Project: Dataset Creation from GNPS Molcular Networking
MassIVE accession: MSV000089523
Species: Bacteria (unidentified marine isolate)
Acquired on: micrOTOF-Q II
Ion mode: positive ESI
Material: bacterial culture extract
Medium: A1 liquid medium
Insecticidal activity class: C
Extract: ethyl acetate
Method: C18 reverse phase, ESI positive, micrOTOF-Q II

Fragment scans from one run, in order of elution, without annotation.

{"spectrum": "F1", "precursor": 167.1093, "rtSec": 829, "peaks": {"91.0492": 100, "94.0582": 63, "95.0817": 32, "99.0780": 40, "108.0861": 31, "126.0549": 13, "133.0767": 25, "150.0503": 28}}

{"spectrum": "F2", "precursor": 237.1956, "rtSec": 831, "peaks": {"91.0503": 14, "93.0652": 13, "95.0812": 82, "96.0880": 9, "105.0747": 10, "107.0844": 38, "109.1011": 100, "110.1019": 7, "119.0821": 7, "121.0984": 19, "123.1156": 17, "131.0795": 4, "135.1007": 5}}

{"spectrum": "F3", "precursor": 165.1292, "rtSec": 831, "peaks": {"91.0447": 23, "92.0531": 23, "94.9325": 6, "103.0448": 22, "105.0658": 100, "107.1124": 20, "115.0558": 29, "119.0839": 15, "121.0806": 26, "139.1159": 24}}

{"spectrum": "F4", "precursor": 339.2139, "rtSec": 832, "peaks": {"105.0719": 2, "118.0599": 1, "120.0337": 1, "121.0601": 1, "136.0708": 2, "265.1812": 1, "295.1586": 2, "308.8296": 1, "319.2146": 1, "320.1628": 2, "323.1575": 2, "330.1705": 1, "337.2287": 3, "339.2134": 100}}

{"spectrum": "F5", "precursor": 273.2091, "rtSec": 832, "peaks": {"91.0508": 31, "93.0708": 11, "95.0827": 100, "96.0860": 9, "105.0671": 41, "107.0838": 40, "109.1003": 97, "111.1121": 7, "117.0687": 9, "119.0836": 11, "121.0981": 31, "123.1117": 29, "131.0893": 6, "135.1139": 12}}

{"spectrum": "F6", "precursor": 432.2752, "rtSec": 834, "peaks": {"102.9890": 24, "129.0596": 22, "155.1877": 19, "263.1734": 20, "278.2148": 20, "289.1839": 22, "295.1647": 21, "317.1564": 20, "318.1284": 21, "348.2228": 20, "350.2933": 23, "368.2747": 100, "414.2451": 21, "430.3228": 71}}

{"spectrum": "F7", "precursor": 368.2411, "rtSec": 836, "peaks": {"91.0523": 2, "113.0834": 2, "202.2032": 2, "279.1170": 2, "285.0775": 2, "307.1942": 2, "308.1818": 3, "323.1580": 2, "329.1539": 2, "348.1248": 2, "349.2180": 2, "365.2416": 2, "366.2240": 5, "368.2408": 100}}

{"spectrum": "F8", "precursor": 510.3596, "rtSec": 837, "peaks": {"98.0927": 7, "107.0883": 4, "144.0825": 4, "277.1842": 2, "341.3075": 3, "351.2171": 2, "380.3271": 16, "381.3380": 7, "396.3141": 5, "433.3073": 2, "453.3466": 2, "476.2365": 2, "508.3294": 3, "510.3548": 100}}

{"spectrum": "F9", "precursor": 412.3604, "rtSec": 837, "peaks": {"98.0944": 2, "112.1078": 13, "114.0850": 3, "150.1250": 3, "345.1640": 2, "368.2964": 2, "382.3054": 3, "383.3135": 2, "394.1450": 3, "394.2924": 1, "396.3263": 6, "397.3453": 2, "410.2870": 3, "412.3558": 100}}

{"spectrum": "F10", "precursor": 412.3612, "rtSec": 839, "peaks": {"91.0449": 8, "112.1090": 100, "150.1309": 9, "225.1424": 8, "282.1334": 9, "284.1598": 13, "344.0941": 8, "356.0903": 10, "374.1545": 8, "375.1811": 9, "382.3040": 29, "383.2737": 8, "396.3230": 21, "410.2594": 18}}

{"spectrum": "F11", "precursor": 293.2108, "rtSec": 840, "peaks": {"95.0829": 60, "105.0651": 62, "107.0844": 100, "110.9906": 40, "117.0596": 37, "120.0987": 39, "132.0921": 40, "141.0835": 34, "145.0808": 40, "147.1171": 40, "260.1535": 68, "275.0909": 37, "275.2050": 56, "277.2169": 48}}

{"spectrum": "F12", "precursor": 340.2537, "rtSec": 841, "peaks": {"93.0609": 33, "95.0850": 51, "105.0647": 100, "119.0804": 38, "256.1858": 33, "278.2109": 34, "279.0525": 37, "289.1768": 34, "299.1381": 48, "304.1413": 39, "308.2058": 55, "323.2432": 46, "324.2380": 40, "328.0553": 38}}

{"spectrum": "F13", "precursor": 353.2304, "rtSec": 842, "peaks": {"351.2139": 11, "353.2298": 100}}

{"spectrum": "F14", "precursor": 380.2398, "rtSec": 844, "peaks": {"108.0421": 16, "126.0599": 3, "281.1536": 2, "309.1994": 3, "325.2509": 3, "327.1817": 2, "329.1983": 2, "345.1790": 3, "362.2304": 4, "363.3037": 3, "364.2161": 2, "378.2244": 2, "378.3174": 3, "380.2436": 100}}

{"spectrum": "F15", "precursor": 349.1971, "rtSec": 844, "peaks": {"95.0823": 32, "96.0844": 9, "99.0787": 7, "105.0664": 9, "107.0849": 18, "109.1019": 26, "121.0975": 19, "125.0939": 17, "135.1160": 8, "277.2136": 89, "278.2199": 18, "295.2251": 89, "296.2308": 29, "349.1956": 100}}

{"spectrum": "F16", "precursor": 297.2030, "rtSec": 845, "peaks": {"100.0783": 3, "107.1019": 3, "109.1011": 3, "113.0888": 3, "118.0277": 3, "125.0955": 3, "243.1776": 3, "258.0758": 3, "277.2200": 5, "279.0628": 2, "279.1815": 4, "280.1498": 2, "295.1817": 6, "297.2042": 100}}

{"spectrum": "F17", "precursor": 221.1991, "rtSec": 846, "peaks": {"91.0498": 39, "95.0811": 89, "99.0721": 16, "105.0692": 100, "107.0836": 59, "109.1007": 73, "110.0983": 30, "117.0677": 19, "119.0808": 50, "121.0981": 47, "123.1140": 35, "135.1165": 23, "145.1063": 16, "147.1127": 21}}

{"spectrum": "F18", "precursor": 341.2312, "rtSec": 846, "peaks": {"94.0714": 1, "105.0644": 2, "122.0357": 1, "144.0805": 1, "267.1398": 1, "279.2183": 3, "280.2268": 1, "290.1784": 1, "291.2614": 1, "307.2011": 2, "323.2050": 2, "324.2517": 3, "339.2138": 17, "341.2303": 100}}

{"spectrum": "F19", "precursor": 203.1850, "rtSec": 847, "peaks": {"91.0466": 20, "95.0797": 37, "103.0717": 11, "104.0612": 11, "105.0652": 100, "106.0745": 14, "107.0918": 14, "115.0548": 14, "117.0733": 11, "119.0814": 38, "120.0663": 12, "121.1000": 10, "131.1064": 12, "147.1174": 26}}

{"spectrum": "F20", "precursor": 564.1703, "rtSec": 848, "peaks": {"91.0499": 41, "95.0819": 58, "97.0932": 34, "105.0677": 52, "107.0829": 60, "109.1017": 100, "111.1132": 53, "119.0833": 36, "121.1029": 43, "133.1047": 45, "275.2177": 64, "285.0730": 94, "309.0741": 49, "327.0879": 81}}

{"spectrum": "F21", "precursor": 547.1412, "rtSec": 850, "peaks": {"95.0816": 72, "107.0772": 26, "109.0980": 56, "119.0872": 18, "121.0995": 34, "151.0378": 25, "257.2097": 54, "275.2162": 66, "285.0769": 100, "286.0756": 23, "327.1005": 43, "351.0887": 20, "393.0911": 27, "528.2497": 20}}

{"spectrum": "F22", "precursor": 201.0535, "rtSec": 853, "peaks": {"102.0459": 26, "103.0560": 31, "104.0535": 10, "114.0426": 15, "115.0507": 100, "116.0455": 12, "117.0511": 13, "128.0516": 18, "129.0507": 13, "130.0614": 89, "131.0736": 15, "140.0504": 16, "141.0595": 19, "142.0651": 11}}

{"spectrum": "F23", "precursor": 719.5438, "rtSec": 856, "peaks": {"95.0816": 7, "109.1019": 8, "324.2514": 100, "325.2542": 23, "340.2540": 5, "342.2624": 70, "343.2668": 15, "360.2738": 83, "361.2755": 16, "404.2367": 6}}

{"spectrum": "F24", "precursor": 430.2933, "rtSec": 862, "peaks": {"105.0649": 13, "107.0423": 8, "119.0806": 8, "136.0574": 12, "313.1996": 9, "314.2122": 8, "337.2494": 28, "372.1561": 9, "393.2714": 9, "411.2967": 53, "412.2821": 81, "413.2815": 16, "428.3027": 10, "430.2979": 100}}

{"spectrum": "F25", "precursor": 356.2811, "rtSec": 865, "peaks": {"99.0449": 22, "105.0693": 23, "107.0799": 31, "265.2124": 56, "295.2443": 21, "309.2080": 14, "319.2454": 20, "320.2576": 20, "336.1920": 30, "337.2203": 36, "338.2549": 80, "339.2649": 16, "340.2436": 100, "354.2489": 62}}

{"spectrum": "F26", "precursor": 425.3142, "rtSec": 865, "peaks": {"110.0718": 96, "111.0636": 8, "337.2492": 30, "338.2447": 9, "354.2784": 100, "355.2785": 20, "360.3001": 9, "372.2850": 48, "373.2903": 14, "390.2972": 8, "406.3038": 98, "407.3078": 29, "408.3082": 15, "425.3143": 22}}

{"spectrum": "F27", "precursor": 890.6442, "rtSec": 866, "peaks": {"337.2655": 37, "338.2505": 55, "412.2859": 100, "413.2872": 85, "414.2945": 63, "430.2885": 87, "466.3216": 59, "467.3220": 84, "483.3292": 37, "484.3467": 41, "488.3014": 85, "874.6198": 60, "875.6078": 54, "876.6262": 35}}

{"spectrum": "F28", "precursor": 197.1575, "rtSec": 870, "peaks": {"91.0510": 67, "95.0813": 100, "96.0415": 20, "97.0688": 28, "98.1065": 19, "102.0421": 23, "105.0690": 62, "107.0831": 33, "109.0958": 24, "111.0813": 42, "114.0444": 23, "130.0755": 23, "133.1020": 35, "187.9912": 19}}

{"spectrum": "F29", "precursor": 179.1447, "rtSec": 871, "peaks": {"91.0488": 100, "93.0662": 42, "94.0524": 23, "95.0828": 34, "96.0422": 34, "103.0508": 22, "105.0710": 17, "107.0803": 82, "110.0635": 21, "119.0787": 36, "121.0895": 52, "132.0847": 33, "134.0595": 33, "135.1178": 28}}

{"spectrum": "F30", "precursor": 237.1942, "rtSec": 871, "peaks": {"91.0506": 34, "93.0687": 7, "95.0797": 100, "96.0908": 6, "105.0684": 30, "107.0836": 34, "109.1003": 90, "110.1026": 9, "117.0697": 8, "119.0823": 6, "121.0984": 19, "123.1099": 11, "135.1053": 10, "145.1040": 6}}

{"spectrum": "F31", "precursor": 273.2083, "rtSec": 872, "peaks": {"91.0509": 28, "92.0539": 8, "93.0642": 18, "95.0821": 94, "96.0895": 11, "105.0701": 24, "107.0839": 30, "109.1001": 100, "110.1059": 9, "119.0829": 9, "121.0990": 31, "123.1121": 22, "135.1165": 24, "163.1168": 7}}

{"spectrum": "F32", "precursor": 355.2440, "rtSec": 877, "peaks": {"283.1930": 5, "353.2271": 97, "355.2461": 100}}

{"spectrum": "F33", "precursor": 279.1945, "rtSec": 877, "peaks": {"91.0468": 54, "93.0638": 47, "95.0421": 65, "95.0792": 79, "102.0355": 36, "107.0819": 100, "109.0915": 46, "117.0499": 39, "167.0549": 32, "215.8387": 41, "260.1331": 35, "262.1599": 36, "266.1068": 42, "277.1222": 50}}

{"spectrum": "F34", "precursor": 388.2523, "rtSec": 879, "peaks": {"105.0733": 35, "132.0990": 15, "265.2141": 20, "279.2613": 13, "319.2235": 15, "324.2498": 100, "325.2741": 26, "332.2145": 17, "336.2569": 16, "352.2752": 51, "353.2480": 31, "370.2566": 22, "371.2517": 21, "372.2428": 15}}

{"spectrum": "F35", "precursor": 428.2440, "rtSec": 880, "peaks": {"107.0799": 10, "284.1303": 10, "347.2515": 8, "355.2758": 9, "358.1076": 13, "364.2470": 45, "365.2326": 9, "369.1448": 10, "394.2488": 9, "410.2426": 19, "411.2617": 15, "426.1703": 20, "426.2725": 13, "428.2482": 100}}

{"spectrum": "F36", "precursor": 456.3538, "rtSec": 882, "peaks": {"109.1048": 5, "283.1732": 31, "284.1789": 4, "308.2904": 6, "377.2885": 6, "421.3170": 100, "422.3171": 28, "423.3177": 7, "439.3227": 7, "454.2671": 6}}

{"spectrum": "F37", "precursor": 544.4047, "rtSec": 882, "peaks": {"109.1030": 9, "270.0326": 12, "283.1738": 9, "288.0625": 10, "295.1959": 14, "298.1129": 12, "327.2037": 8, "371.2205": 16, "377.3063": 8, "509.3723": 100, "510.3616": 34, "527.3711": 21, "528.3790": 9, "542.3187": 16}}

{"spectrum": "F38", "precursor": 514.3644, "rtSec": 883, "peaks": {"95.0100": 79, "117.0883": 71, "336.0404": 64, "339.2229": 65, "355.2647": 86, "375.1516": 64, "379.2809": 91, "449.1862": 69, "453.2424": 62, "495.2870": 84, "496.3733": 100, "499.1071": 80, "499.3199": 74, "512.3006": 100}}

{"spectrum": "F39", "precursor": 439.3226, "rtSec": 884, "peaks": {"91.0443": 49, "110.0697": 100, "117.0639": 44, "124.0306": 43, "144.0785": 49, "303.9813": 43, "327.2112": 44, "336.1562": 43, "393.2016": 44, "395.3192": 60, "411.1694": 43, "420.3105": 56, "424.2795": 52, "437.2470": 69}}

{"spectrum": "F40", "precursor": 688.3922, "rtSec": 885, "peaks": {"295.1965": 6, "353.2263": 8, "355.2602": 98, "356.2660": 25, "369.2520": 5, "370.2638": 6, "373.2737": 100, "374.2775": 24, "418.2338": 5, "635.3516": 22, "636.3480": 9, "653.3452": 13, "654.3697": 6, "671.3793": 11}}

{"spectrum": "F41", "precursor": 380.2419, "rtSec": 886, "peaks": {"93.0657": 1, "97.0388": 3, "108.0388": 4, "110.0560": 1, "131.0793": 1, "133.0936": 1, "266.1386": 1, "289.1820": 1, "320.1517": 1, "344.2428": 1, "362.2197": 1, "363.3021": 1, "378.2278": 6, "380.2404": 100}}

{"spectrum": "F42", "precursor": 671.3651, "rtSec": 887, "peaks": {"338.2252": 21, "339.2244": 23, "340.2527": 26, "341.1923": 37, "353.2303": 100, "355.2522": 51, "369.2124": 23, "373.2703": 90, "374.2893": 21, "380.2388": 27, "382.2469": 28, "385.1835": 22, "396.2723": 55, "397.2612": 23}}

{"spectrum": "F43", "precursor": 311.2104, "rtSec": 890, "peaks": {"91.0476": 39, "105.0618": 14, "107.0798": 18, "109.1096": 36, "110.0596": 17, "119.0585": 12, "121.0994": 22, "131.0762": 13, "132.0666": 17, "275.1973": 32, "277.1965": 14, "284.1659": 12, "293.1990": 21, "309.2050": 100}}

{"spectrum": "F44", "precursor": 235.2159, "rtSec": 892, "peaks": {"92.0442": 16, "95.0823": 76, "96.0754": 13, "97.0599": 28, "105.0676": 100, "106.0908": 16, "107.0791": 82, "109.0919": 14, "111.0774": 25, "116.0579": 24, "119.0819": 23, "121.1028": 34, "134.1032": 26, "151.1460": 14}}

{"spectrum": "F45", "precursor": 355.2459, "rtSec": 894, "peaks": {"95.0829": 1, "107.0803": 1, "109.0949": 1, "131.0824": 1, "265.2183": 2, "283.1875": 1, "284.1765": 1, "294.2336": 1, "296.1480": 1, "338.2661": 2, "339.2436": 1, "340.2509": 2, "353.2270": 13, "355.2454": 100}}

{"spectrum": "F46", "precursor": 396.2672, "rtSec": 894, "peaks": {"98.0894": 22, "115.0374": 6, "266.0908": 8, "303.2128": 8, "307.2260": 5, "324.2430": 5, "325.2481": 8, "364.1928": 6, "364.2914": 9, "378.2647": 14, "379.2793": 8, "380.2930": 8, "381.2815": 5, "394.2933": 100}}

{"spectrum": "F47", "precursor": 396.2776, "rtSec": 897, "peaks": {"98.0929": 17, "394.3095": 100}}

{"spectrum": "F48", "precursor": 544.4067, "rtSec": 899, "peaks": {"133.0919": 11, "287.0752": 16, "309.2106": 10, "345.1985": 9, "371.2279": 26, "372.2312": 8, "377.2772": 11, "465.3482": 15, "509.3709": 100, "510.3666": 24, "511.3536": 11, "527.3863": 14, "542.1537": 8, "542.2958": 17}}

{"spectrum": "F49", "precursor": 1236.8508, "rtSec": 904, "peaks": {"335.2362": 7, "353.2473": 49, "354.2512": 13, "371.2574": 22, "389.2685": 66, "390.2699": 18, "407.2766": 6, "424.3056": 57, "425.3074": 17, "813.5496": 19, "814.5507": 11, "830.5783": 100, "831.5810": 55, "832.5835": 16}}

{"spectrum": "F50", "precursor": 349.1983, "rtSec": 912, "peaks": {"91.0536": 3, "95.0795": 4, "105.0673": 8, "107.0853": 3, "265.2112": 7, "277.2145": 61, "278.2164": 12, "279.2252": 2, "295.2249": 38, "296.2271": 7, "297.2387": 4, "349.1976": 100}}

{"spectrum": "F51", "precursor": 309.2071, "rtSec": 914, "peaks": {"91.0507": 14, "95.0524": 22, "97.0606": 15, "99.0423": 21, "105.0661": 29, "107.0786": 21, "111.0474": 12, "119.0777": 19, "273.1862": 17, "274.1882": 12, "275.2000": 100, "291.1811": 34, "293.2091": 98, "309.2050": 61}}

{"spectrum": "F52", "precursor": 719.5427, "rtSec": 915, "peaks": {"109.1011": 6, "267.2292": 4, "324.2524": 22, "325.2525": 4, "342.2626": 100, "343.2651": 26, "349.1985": 4, "360.2729": 36, "361.2752": 5}}

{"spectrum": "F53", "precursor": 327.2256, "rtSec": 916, "peaks": {"105.0659": 39, "109.1010": 57, "119.0863": 16, "121.1282": 16, "123.1085": 20, "273.1890": 41, "274.1753": 16, "275.1940": 100, "276.2075": 18, "291.2028": 38, "293.2062": 57, "309.2228": 24, "310.0903": 17, "325.2157": 21}}

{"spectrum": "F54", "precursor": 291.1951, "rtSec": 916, "peaks": {"92.0500": 19, "93.0684": 20, "95.0817": 91, "101.0568": 25, "105.0666": 82, "106.8642": 19, "107.0907": 43, "109.1102": 29, "111.0939": 29, "121.0776": 30, "125.1227": 37, "135.1155": 28, "272.1451": 19, "289.2881": 100}}

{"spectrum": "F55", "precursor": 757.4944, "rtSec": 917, "peaks": {"353.2260": 6, "354.2323": 8, "382.2553": 78, "383.2547": 16, "387.2876": 4, "395.2544": 5, "396.2705": 100, "397.2691": 27, "398.2294": 18, "399.2294": 5, "757.5007": 6}}

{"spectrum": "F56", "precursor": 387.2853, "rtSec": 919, "peaks": {"101.0649": 39, "102.0544": 32, "129.0604": 24, "130.0507": 100, "307.2439": 19, "324.2634": 26, "336.2444": 19, "349.1996": 32, "350.1900": 19, "352.2713": 58, "353.2596": 33, "354.2719": 19, "369.2791": 99, "370.2752": 36}}

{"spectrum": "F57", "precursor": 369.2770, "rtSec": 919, "peaks": {"367.2459": 100}}

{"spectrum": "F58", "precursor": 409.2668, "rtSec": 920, "peaks": {"98.0927": 7, "105.0389": 12, "119.1160": 5, "229.0483": 5, "265.1954": 5, "297.2012": 6, "313.2158": 5, "320.1636": 5, "337.1386": 6, "353.2469": 7, "377.2130": 5, "393.2336": 8, "407.2733": 10, "409.2624": 100}}

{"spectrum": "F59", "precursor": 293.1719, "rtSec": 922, "peaks": {"91.0532": 12, "105.0748": 7, "109.0988": 5, "110.0978": 4, "113.0642": 5, "114.0609": 5, "115.0707": 4, "121.0954": 9, "135.0802": 5, "155.0374": 4, "273.1733": 7, "274.2351": 4, "276.0865": 5, "293.1677": 100}}

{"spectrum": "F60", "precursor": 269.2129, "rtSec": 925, "peaks": {"91.0493": 83, "93.0621": 49, "95.0858": 100, "105.0655": 37, "107.0801": 55, "108.0948": 42, "109.0976": 85, "119.0426": 25, "121.1102": 40, "129.0972": 28, "133.0919": 38, "135.1127": 40, "138.0986": 43, "267.1866": 34}}
